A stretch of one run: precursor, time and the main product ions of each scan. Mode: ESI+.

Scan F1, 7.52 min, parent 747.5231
747.5233 100
312.2996 1

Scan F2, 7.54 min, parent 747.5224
747.5225 100

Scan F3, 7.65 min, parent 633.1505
633.1506 100
357.0661 7
355.0682 4
356.0706 3
329.2410 3
223.0628 2
299.0632 2
361.0264 2
300.0710 2
266.9962 2
301.0600 1
283.0478 1
149.0452 1
287.0104 1
285.0136 1
358.0685 1
631.4593 1
281.0515 1
311.2942 1
267.9984 1
91.0561 1
373.0966 1
269.0044 1
323.1485 1
209.0262 1
430.0838 1
225.0619 1
282.0490 1
226.0413 1

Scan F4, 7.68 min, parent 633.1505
633.1486 100
357.0673 6
356.0713 4
283.2603 3
197.0754 3
355.0716 3
631.4758 3
209.0265 3
224.0647 2

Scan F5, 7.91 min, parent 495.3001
495.3004 100
155.0131 8
184.8893 3

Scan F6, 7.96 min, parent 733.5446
733.5422 100
414.3000 65
415.3039 19
340.2766 7
184.0707 6
339.2706 6
284.8141 5
238.1413 5
215.1730 5
648.3937 5
161.1298 5
730.4875 5
99.0835 4
266.1735 4
355.2638 4
175.1519 4
211.1509 4
632.4348 4

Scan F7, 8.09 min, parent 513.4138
513.4123 100
339.2915 12
511.3967 7
184.8916 7
142.9414 6
283.2599 5

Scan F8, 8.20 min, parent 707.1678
707.1688 100
357.0663 5
309.2599 4
355.0696 4
355.2620 3
705.5384 3
337.2572 2
430.2940 2
225.0562 2
223.0645 2
284.8159 2
431.0838 2
429.0970 2
145.1018 2
224.0659 2
184.0708 2
432.0866 2
310.2629 2
149.1311 1
179.1477 1
283.0475 1
356.0674 1
167.0570 1
245.1541 1
281.0454 1
372.1090 1
373.0978 1
226.0575 1
413.2873 1
412.2871 1
185.1277 1
705.4772 1
346.7855 1

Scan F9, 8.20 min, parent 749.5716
355.2637 100
309.2580 30
373.2757 30
356.2668 27
337.2537 25
357.2780 14
338.2559 11
374.2757 11
310.2603 7
227.1400 6
245.1557 6
359.2950 5
189.1630 5
125.0968 4
215.1787 4

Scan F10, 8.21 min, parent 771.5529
771.5522 100
395.2560 21
769.6772 15
396.2531 7
179.0008 5
194.9986 4
180.9789 4
488.2853 4
634.4457 3
229.0035 3
769.5244 2
600.4628 2
431.3054 2
164.9830 2
428.3177 2

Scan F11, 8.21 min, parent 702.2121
355.0694 100
223.0635 47
356.0717 33
281.0525 30
371.1026 30
299.0620 29
359.0299 28
429.0900 27
285.0117 23
266.9984 20
341.0201 20
357.0667 19
225.0446 15
430.0919 11
342.0159 11
207.0295 10
360.0310 10
297.0819 10
300.0657 8
372.0973 8
431.0871 8
445.1251 8
147.0641 7
287.0087 7
73.0481 6
149.0461 6
301.0609 6
224.0638 6
286.0074 5
267.9960 5
167.0555 5
358.0717 5
373.0923 4
361.0223 4

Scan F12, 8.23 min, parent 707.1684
707.1677 100
356.0730 4
355.0685 4
223.0641 3
357.0713 3
431.0925 2
299.0618 2
225.0449 2
358.0688 2
301.0581 2
373.0949 2
343.0144 2
285.0091 1
283.0475 1
227.0426 1
282.0530 1
281.0510 1
427.3093 1
268.9925 1
284.8127 1
361.0250 1
372.1012 1
298.0840 1
266.9980 1
284.0541 1
355.2589 1
432.0816 1
342.0238 1
430.0897 1
705.5294 1
341.0193 1
73.0478 1
147.0610 1
374.1006 1
207.0313 1
705.6146 1

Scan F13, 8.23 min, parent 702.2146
355.0705 100
223.0628 48
359.0285 45
356.0714 44
429.0887 32
281.0510 31
299.0628 27
371.1010 27
225.0431 26
341.0171 25
285.0097 21
266.9974 21
342.0172 12
360.0282 11
357.0620 11
430.0894 11
373.0972 10
300.0632 10
282.0560 9
361.0205 8
297.0863 8
73.0475 7
224.0694 7
427.3194 7
372.1035 6
343.0199 6
167.0526 6
207.0313 6
287.0083 6
149.0463 5
208.0343 5
431.0886 5
445.1279 5
283.0494 5
147.0679 4

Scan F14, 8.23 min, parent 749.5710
355.2639 100
337.2517 39
373.2735 38
309.2570 32
356.2701 20
245.1537 14
310.2641 12
357.2780 11
359.2965 10
323.2699 9
163.1490 8
360.2980 7
184.8878 6
338.2588 6
227.1399 6
374.2769 6
385.1787 6
466.3019 6
215.1804 5

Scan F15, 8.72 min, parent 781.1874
781.1880 100
355.0698 9
357.0691 8
356.0722 5
299.0650 5
281.0515 4
223.0633 3
285.0085 3
359.0291 3
341.0218 3
431.0871 3
149.0430 3
358.0658 3
373.0966 3
361.0264 2
282.0520 2
283.0505 2
300.0615 2
372.1014 2
267.0004 2
301.0612 2
360.0279 2
432.0893 2
297.0845 2
286.0132 2
225.0492 2
502.2571 2
446.1209 2
224.0657 2
343.0153 2
371.1026 1
269.0012 1
375.0915 1
447.1284 1
374.1010 1
226.0711 1

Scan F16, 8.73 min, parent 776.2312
355.0709 100
356.0695 39
371.1006 38
223.0638 30
281.0529 29
429.0870 29
299.0628 28
359.0286 27
341.0179 26
357.0690 20
285.0104 18
372.1021 14
430.0924 11
360.0280 11
267.0012 10
297.0819 10
445.1184 10
431.0859 9
342.0177 8
147.0669 7
373.0950 7
225.0461 7
286.0139 7
282.0538 7
415.0344 6
300.0607 5
503.1061 5
224.0645 5
343.0139 5
361.0254 5
267.9983 4
149.0446 4
73.0472 4

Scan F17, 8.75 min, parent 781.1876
781.1877 100
357.0676 12
356.0689 7
299.0639 7
355.0703 7
223.0640 7
281.0499 4
371.1034 4
343.0150 3
267.0008 3
431.0892 3
224.0641 3
359.0265 3
300.0600 3
361.0299 2
342.0212 2
360.0277 2
341.0159 2
285.0100 2
225.0543 2
283.0495 2
282.0517 2
373.0980 2
73.0467 2
359.0626 2
358.0677 1
149.0440 1
430.0830 1
269.0013 1
207.0326 1
302.0634 1
362.0270 1
167.0557 1
267.9999 1
372.1055 1
301.0500 1

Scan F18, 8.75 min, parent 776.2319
355.0706 100
356.0706 31
371.1013 27
359.0275 23
357.0686 22
299.0624 21
341.0187 19
429.0898 18
223.0644 18
225.0452 15
281.0505 15
297.0838 13
266.9990 12
285.0103 10
430.0898 10
372.1013 9
445.1218 7
224.0668 7
282.0514 7
149.0459 6
360.0308 6
373.0917 6
147.0648 6
431.0817 6
286.0092 6
283.0495 5
342.0211 5
300.0618 5
239.0947 5
773.5750 4

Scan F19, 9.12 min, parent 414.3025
151.0757 100
191.1092 26
177.0892 12
150.0669 11
152.0808 11
201.1637 9
205.1232 7
243.2101 6
339.2654 6
119.0874 5

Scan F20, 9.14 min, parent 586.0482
558.0146 100
586.0482 45
559.0196 23
475.9927 13
334.2463 10
393.9760 10
572.4738 7
496.0013 6

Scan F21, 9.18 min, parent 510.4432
189.0903 100
245.1538 79
246.1587 15
510.4473 13
188.0869 9
244.1462 8
254.2480 8
507.3264 6
427.3438 6
508.5440 6
256.2643 6
190.0923 5
282.2777 5
318.7937 5
343.1598 4
238.2542 4

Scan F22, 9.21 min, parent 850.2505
355.0706 100
371.0998 37
356.0719 31
299.0606 26
281.0528 25
429.0892 23
223.0637 22
341.0175 19
357.0688 18
359.0301 18
445.1200 13
285.0126 12
267.0009 11
297.0829 11
430.0912 11
372.1033 11
282.0497 8
360.0303 7
343.0150 6
342.0171 6
373.0948 6
431.0879 5
503.1061 5
358.0701 5
446.1182 4
300.0615 4
147.0652 4
224.0646 4
225.0449 4

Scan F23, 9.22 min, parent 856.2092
856.2084 100
355.0705 27
357.0671 25
356.0713 20
358.0691 12
372.1008 10
359.0296 9
371.0957 7
342.0244 7
430.0844 7
299.0703 6
281.0501 6
359.0667 6
268.9954 6
343.0191 6
360.0306 6
225.0597 5
341.0158 5
361.0235 5
267.0004 5
431.0830 5
374.1000 5
373.1054 5
287.0047 5
223.0653 4
282.0506 4
302.0559 4
300.0605 4
285.0096 4
446.1205 3
433.0783 3
301.0609 3
149.0457 3
283.0482 3
447.1182 3
298.0781 3

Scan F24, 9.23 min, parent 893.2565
355.0706 100
429.0902 31
356.0684 30
359.0283 29
371.1009 28
281.0523 28
299.0637 25
223.0639 17
341.0177 16
357.0645 14
430.0891 13
221.0831 11
285.0108 10
147.0651 10
297.0826 10
149.0458 9
372.1022 9
361.0293 9
445.1179 8
239.0976 8
300.0587 8
415.0346 7
266.9989 7
282.0500 6
360.0269 5
416.0367 5
167.0541 5
224.0669 5
373.0945 4
298.0872 4
301.0585 4

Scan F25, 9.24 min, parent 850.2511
355.0694 100
356.0688 34
371.1013 31
359.0281 30
281.0502 29
429.0916 23
357.0676 21
299.0621 20
223.0651 18
341.0200 18
285.0053 15
430.0895 11
445.1239 11
149.0441 10
266.9996 10
372.1002 9
282.0530 8
373.1020 8
415.0399 8
297.0822 6
221.0841 6
73.0477 6
225.0441 6
300.0623 6
807.9977 5
416.0326 5
361.0270 5
360.0328 5
167.0562 4

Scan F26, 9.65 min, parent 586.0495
558.0156 100
586.0498 38
559.0142 16
475.9979 13
455.9901 8
413.9748 7
393.9676 7
496.0029 6
298.3081 4
411.9782 4

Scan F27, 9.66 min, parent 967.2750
355.0706 100
429.0885 58
356.0694 39
359.0266 38
371.1021 37
430.0894 28
341.0171 27
357.0669 22
299.0626 19
281.0509 17
372.1022 16
223.0652 16
445.1200 15
221.0863 13
239.0953 12
431.0879 12
282.0518 11
225.0441 10
285.0096 10
297.0821 8
415.0374 8
267.0024 7
373.0967 7
149.0448 7
342.0173 7
207.0325 7
360.0320 6
503.1046 6
300.0608 5
447.1180 5
343.0182 5
295.1042 5
358.0707 4
301.0568 4
446.1351 4

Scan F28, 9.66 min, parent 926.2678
355.0694 100
371.1015 59
429.0886 38
356.0709 32
359.0277 27
357.0690 26
299.0619 26
430.0903 24
341.0177 21
281.0492 18
445.1193 18
372.1034 17
223.0638 16
266.9991 14
342.0198 11
285.0098 11
360.0285 11
373.0971 11
282.0530 9
446.1194 9
300.0619 9
922.0048 8
361.0256 8
431.0855 8
225.0460 7
447.1185 7
221.0850 7
224.0649 7
297.0809 7
923.0134 7
358.0674 7
343.0121 7
239.0918 6
147.0658 6
283.0487 5
149.0444 5

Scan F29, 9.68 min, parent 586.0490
558.0162 100
586.0493 41
475.9967 13
393.9738 12
455.9884 11
559.0171 10
310.3119 5
167.0133 5

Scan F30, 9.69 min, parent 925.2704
922.0051 100
355.0700 84
923.0081 26
371.1043 26
356.0675 23
372.1013 21
429.0909 20
357.0707 20
359.0278 18
223.0621 18
341.0181 18
299.0592 16
430.0931 13
285.0107 12
281.0531 10
431.0939 10
224.0648 9
297.0828 8
445.1173 8
373.1006 8
147.0630 6
267.0020 6
446.1176 5
221.0840 5
286.0070 5

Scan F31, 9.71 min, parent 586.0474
558.0176 100
586.0455 43
559.0231 26
475.9964 15
455.9896 10
393.9768 7
413.9737 5
352.2516 4

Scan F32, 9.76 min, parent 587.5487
587.5476 100
558.0153 16
585.4493 7
586.0443 6
475.9922 4
559.0180 2
393.9710 2
455.9840 2
413.9792 1
495.9932 1
585.0624 1
334.2425 1
585.5103 1
331.9532 1
391.9719 1
529.4049 1
137.0567 1

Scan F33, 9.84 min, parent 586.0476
558.0155 100
586.0508 30
475.9921 14
559.0204 11
413.9777 9
455.9912 6
393.9714 6
